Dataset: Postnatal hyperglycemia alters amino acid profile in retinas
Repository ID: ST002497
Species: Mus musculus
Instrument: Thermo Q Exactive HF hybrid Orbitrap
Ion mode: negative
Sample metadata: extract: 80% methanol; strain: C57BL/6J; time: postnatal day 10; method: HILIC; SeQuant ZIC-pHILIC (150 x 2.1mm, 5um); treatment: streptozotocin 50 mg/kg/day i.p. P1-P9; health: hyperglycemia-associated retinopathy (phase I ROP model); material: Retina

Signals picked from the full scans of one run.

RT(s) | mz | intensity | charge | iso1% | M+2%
1500 | 140.938 | 3.6e4 | - | - | -
1500 | 262.878 | 2.6e4 | - | - | -
1500 | 238.888 | 2.5e4 | - | - | -
1500 | 94.996 | 2.2e4 | - | - | -
1500 | 548.746 | 1.7e4 | - | - | -
1500 | 488.809 | 1.6e4 | - | - | -
1502 | 342.825 | 7.9e4 | - | - | -
1502 | 464.763 | 3.9e4 | - | - | -
1502 | 404.826 | 3.2e4 | - | - | -
1502 | 344.823 | 1.6e4 | - | - | -
1503 | 398.792 | 2.7e4 | - | - | -
1505 | 480.737 | 2.6e4 | - | - | -
1506 | 116.936 | 6.3e4 | - | - | -
1506 | 107.035 | 4.0e4 | - | - | -
1506 | 109.040 | 3.8e4 | - | - | -
1506 | 136.050 | 2.1e4 | - | - | -
1506 | 148.050 | 1.8e4 | - | - | -
1506 | 122.035 | 1.8e4 | - | - | -
1507 | 282.887 | 9.4e4 | - | - | -
1507 | 116.982 | 7.5e4 | - | - | -
1509 | 93.018 | 5.0e4 | - | - | -
1510 | 91.039 | 3.0e4 | - | - | -
1511 | 116.935 | 1.2e5 | - | - | -
1511 | 116.981 | 1.1e5 | - | - | -
1511 | 140.004 | 4.6e4 | - | - | -
1513 | 96.959 | 6.8e4 | - | - | -
1514 | 222.885 | 1.4e5 | - | - | -
1514 | 194.907 | 5.3e4 | - | - | -
1514 | 160.909 | 1.8e4 | - | - | -
1514 | 117.027 | 1.6e4 | - | - | -
1516 | 160.912 | 1.0e5 | - | - | -
1516 | 139.945 | 6.9e4 | - | - | -
1516 | 96.976 | 5.6e4 | - | - | -
1516 | 95.968 | 3.8e4 | - | - | -
1516 | 94.963 | 2.2e4 | - | - | -
1516 | 596.668 | 1.8e4 | - | - | -
1518 | 161.956 | 4.2e4 | - | - | -
1518 | 482.800 | 2.2e4 | - | - | -
1518 | 284.885 | 1.7e4 | - | - | -
1519 | 420.800 | 1.1e5 | - | - | -
